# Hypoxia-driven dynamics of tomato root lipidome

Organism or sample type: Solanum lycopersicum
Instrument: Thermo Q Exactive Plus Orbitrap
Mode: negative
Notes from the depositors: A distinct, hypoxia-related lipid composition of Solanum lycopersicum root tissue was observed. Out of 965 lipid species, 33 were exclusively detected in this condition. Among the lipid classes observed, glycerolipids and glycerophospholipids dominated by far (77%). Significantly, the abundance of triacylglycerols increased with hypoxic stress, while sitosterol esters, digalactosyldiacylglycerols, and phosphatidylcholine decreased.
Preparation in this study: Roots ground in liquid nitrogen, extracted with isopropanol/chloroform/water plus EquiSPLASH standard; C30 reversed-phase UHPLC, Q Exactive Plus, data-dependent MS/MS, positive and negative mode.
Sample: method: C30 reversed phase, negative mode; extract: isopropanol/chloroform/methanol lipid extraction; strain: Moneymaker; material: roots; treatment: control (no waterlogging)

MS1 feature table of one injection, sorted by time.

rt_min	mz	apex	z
38.40	201.9403	2.5e5	-
38.40	113.0239	2.4e5	-
38.40	196.9464	1.8e5	-
38.40	127.0364	1.6e5	-
38.40	400.9094	1.4e5	-
38.40	203.9404	1.4e5	-
38.40	520.9104	1.3e5	-
38.40	157.0107	8.4e4	-
38.40	142.9951	5.3e4	-
38.43	195.9915	2.8e5	-
38.43	260.9163	2.7e5	-
38.43	328.9041	1.3e5	-
38.43	329.9019	1.2e5	-
38.43	262.9119	1.2e5	-
38.43	164.9466	9.7e4	-
38.43	115.9143	8.6e4	-
38.43	130.9564	7.4e4	-
38.46	146.9207	4.1e5	-
38.46	157.9000	3.4e5	-
38.46	261.9143	2.9e5	-
38.46	280.8984	2.7e5	-
38.46	176.9125	2.4e5	-
38.46	226.9625	2.1e5	-
38.46	116.8861	1.9e5	-
38.46	116.9314	1.5e5	-
38.46	144.9159	1.1e5	-
38.46	173.8951	8.1e4	-
38.46	159.9818	6.7e4	-
38.46	147.0652	6.3e4	-
38.46	132.9151	6.2e4	-
38.48	147.9200	4.3e5	-
38.48	260.8991	3.5e5	-
38.48	275.8957	2.9e5	-
38.48	134.9206	2.9e5	-
38.48	101.9228	2.7e5	-
38.48	115.9150	2.2e5	-
38.48	128.9273	2.1e5	-
38.48	328.8104	2.0e5	-
38.48	161.9176	1.7e5	1
38.48	115.9405	1.5e5	-
38.48	150.8885	1.5e5	-
38.48	272.9015	1.4e5	-
38.48	351.9073	1.4e5	-
38.48	243.9058	1.3e5	-
38.48	158.9675	1.3e5	-
38.48	144.9783	1.1e5	-
38.48	159.0391	9.4e4	-
38.48	201.8489	8.4e4	-
38.48	240.9113	7.8e4	-
38.48	202.9284	7.1e4	-
38.48	214.9088	7.1e4	-
38.48	276.8945	6.8e4	-
38.48	174.9332	5.7e4	-
38.51	159.0653	5.2e5	-
38.51	330.8571	4.9e5	-
38.51	335.8562	4.8e5	-
38.51	332.8552	3.9e5	-
38.51	228.8535	3.6e5	-
38.51	198.8638	3.1e5	-
38.51	144.0656	2.5e5	-
38.51	246.8238	2.1e5	-
38.51	145.0859	2.0e5	-
38.51	115.9594	2.0e5	-
38.51	113.0229	1.8e5	-
38.51	160.9782	1.8e5	-
38.51	202.8568	1.7e5	-
38.51	158.8921	1.7e5	-
38.51	201.1127	1.4e5	-
38.51	144.9163	1.4e5	-
38.51	244.8231	1.3e5	-
38.51	146.9380	1.3e5	-
38.51	260.8437	1.2e5	-
38.51	240.8251	1.1e5	-
38.51	415.8814	8.4e4	-
38.51	229.8537	8.3e4	-
38.51	132.9793	8.0e4	-
38.51	132.9170	7.4e4	-
38.51	140.8988	7.3e4	-
38.51	119.0337	6.6e4	-
38.51	215.0922	6.3e4	-
38.51	192.8820	5.9e4	-
38.51	178.8876	5.7e4	-
38.51	304.8659	5.3e4	-
38.54	187.8881	4.6e5	-
38.54	184.8890	4.5e5	-
38.54	162.8925	4.3e5	-
38.54	188.8870	4.1e5	-
38.54	160.8917	3.1e5	-
38.54	186.1129	3.0e5	-
38.54	156.8938	2.8e5	-
38.54	235.0848	2.6e5	1
38.54	159.8929	2.6e5	-
38.54	192.8898	2.3e5	-
38.54	186.8873	2.3e5	-
38.54	164.8945	2.2e5	-
38.54	116.9316	1.6e5	-
38.54	243.8240	1.2e5	-
38.54	222.0304	9.5e4	-
38.54	358.8263	9.5e4	-
38.54	158.9815	9.4e4	-
38.54	146.8974	8.7e4	-
38.54	158.9091	8.5e4	-
38.54	193.0274	8.5e4	-
38.54	158.9230	8.0e4	-
38.54	132.9274	7.6e4	-
38.54	248.8258	6.5e4	-
38.54	191.8831	5.9e4	-
38.54	242.8542	5.5e4	-
38.54	143.9358	5.5e4	-
38.56	236.0827	2.9e5	1
38.56	189.8883	2.2e5	-
38.56	115.8789	2.0e5	-
38.56	106.9171	1.5e5	-
38.56	116.9692	1.1e5	-
38.56	307.9045	9.4e4	-
38.56	104.9276	6.5e4	-
38.56	143.8979	6.2e4	-
38.56	158.9109	6.1e4	-
38.56	159.0409	6.1e4	-
38.56	390.8707	5.6e4	-
38.56	158.8852	5.2e4	-
38.59	161.8931	1.6e5	-
38.59	144.8653	1.2e5	-
38.59	195.0328	9.3e4	-
38.59	212.8491	6.7e4	-
38.59	161.8847	6.4e4	-
38.59	132.8723	6.0e4	-
38.59	295.0067	5.6e4	-
38.59	106.9271	5.2e4	-
38.59	152.9855	5.2e4	-
38.62	193.9307	1.6e5	-
38.62	158.8922	1.4e5	-
38.62	194.8826	6.9e4	-
38.62	306.9067	6.4e4	-
38.62	196.8783	5.9e4	-
38.62	159.8839	5.3e4	-
38.64	362.8757	1.6e5	1
38.64	195.9306	9.4e4	-
38.64	158.9679	8.2e4	-
38.64	198.8847	6.6e4	-
38.64	196.8847	6.2e4	-
38.67	148.9380	2.1e5	-
38.67	199.8826	7.8e4	-
38.70	217.8535	1.9e5	-
38.70	115.9604	1.7e5	-
38.72	115.9153	1.9e5	-
38.72	144.9786	1.1e5	-
38.72	132.9713	5.8e4	-
38.75	214.8589	9.7e4	-
38.75	103.9299	6.7e4	-
38.78	150.9335	9.5e4	-
38.78	112.9879	5.4e4	-
38.83	115.9154	1.8e5	-
38.83	116.9237	1.7e5	-
38.83	144.9172	1.2e5	-
38.83	218.8527	5.3e4	-
38.93	158.8922	7.5e4	-
38.96	127.0388	7.7e4	-
39.01	132.9273	5.8e4	-
39.07	132.9281	6.2e4	-
39.07	112.9883	5.9e4	-
39.09	112.9979	1.1e5	-
39.12	115.9159	1.5e5	-
39.14	189.9308	7.0e4	-
39.20	144.9801	8.6e4	-
39.25	130.9278	4.2e5	-
39.25	115.9158	1.4e5	-
39.28	115.8797	1.5e5	-
39.28	144.8668	1.0e5	-
39.38	323.8848	7.1e4	-
39.48	116.9237	1.0e5	-
39.50	100.9246	4.2e5	-
39.50	115.9594	1.5e5	1
39.57	100.9246	3.8e5	-
39.60	145.0495	3.4e5	-
39.64	193.9307	1.4e5	-
39.66	115.9153	1.7e5	-
39.71	144.9281	1.1e5	-
39.71	106.9171	9.2e4	-
39.74	112.9977	5.5e4	-
39.75	144.9780	8.9e4	-
39.75	116.9315	8.3e4	-
39.75	112.9882	5.3e4	-
39.77	130.9278	3.9e5	-
39.77	115.9591	1.3e5	-
39.80	144.9282	1.0e5	-
39.85	158.9813	5.6e4	-
39.87	116.8861	8.4e4	-
39.92	159.0653	4.2e5	-
39.92	128.9273	3.3e5	-
39.92	137.0233	2.5e5	-
39.92	261.9144	2.4e5	-
39.92	146.9380	2.4e5	-
39.92	112.9979	2.3e5	-
39.92	113.9876	2.0e5	-
39.92	201.1127	1.5e5	-
39.92	101.9400	1.5e5	-
39.92	260.9163	1.4e5	-
39.92	188.1003	1.0e5	-
39.92	112.0027	8.8e4	-
39.92	215.1285	7.6e4	-
39.92	165.0184	6.8e4	-
39.92	202.9284	6.7e4	-
39.92	111.0075	6.6e4	-
39.92	112.9450	6.0e4	-
39.92	112.9882	5.8e4	-
39.92	129.9274	5.3e4	-
39.92	409.8454	5.1e4	-
39.94	130.9278	3.8e5	-
39.94	134.9206	2.5e5	-
39.94	115.9153	1.5e5	-
39.94	158.9677	6.0e4	-
39.94	112.9799	5.9e4	-
40.09	115.9602	1.3e5	-
40.09	116.9238	1.1e5	-
40.09	144.9794	9.4e4	-
40.12	121.0282	1.7e5	-
40.12	116.9689	6.7e4	-
40.16	144.9161	1.0e5	-
40.23	115.8797	1.3e5	-
40.23	144.9283	1.1e5	-
40.23	160.8916	8.9e4	-
40.23	112.9978	7.4e4	-
40.23	116.9313	7.1e4	-
40.23	112.9882	5.4e4	-
40.26	144.9798	8.6e4	-
40.28	144.9165	1.0e5	-
40.31	115.9156	1.5e5	-
40.35	127.0389	9.4e4	-
40.35	103.9299	5.0e4	-
40.37	116.8862	6.5e4	-
40.39	146.9222	5.1e5	-
40.41	100.9246	4.0e5	-
40.52	115.9159	1.4e5	-
40.54	146.9221	4.9e5	-
40.54	115.9154	1.4e5	-
40.58	127.0389	9.9e4	-
40.59	115.9593	1.3e5	-
40.61	146.9220	5.0e5	-
40.61	117.9238	1.9e5	-
40.61	148.9379	1.5e5	-
40.61	144.9281	9.6e4	-
40.61	112.9977	5.0e4	-
40.67	112.9978	6.1e4	-
40.69	116.9316	6.9e4	-
40.69	132.9274	5.0e4	-
40.74	115.9154	1.3e5	-
40.76	100.9246	3.9e5	-
40.78	130.9278	3.4e5	-
40.78	113.0231	1.2e5	-
40.80	115.9603	1.2e5	-
40.84	144.8668	8.4e4	-
40.87	134.8937	4.9e5	-
40.87	116.8872	5.3e4	-
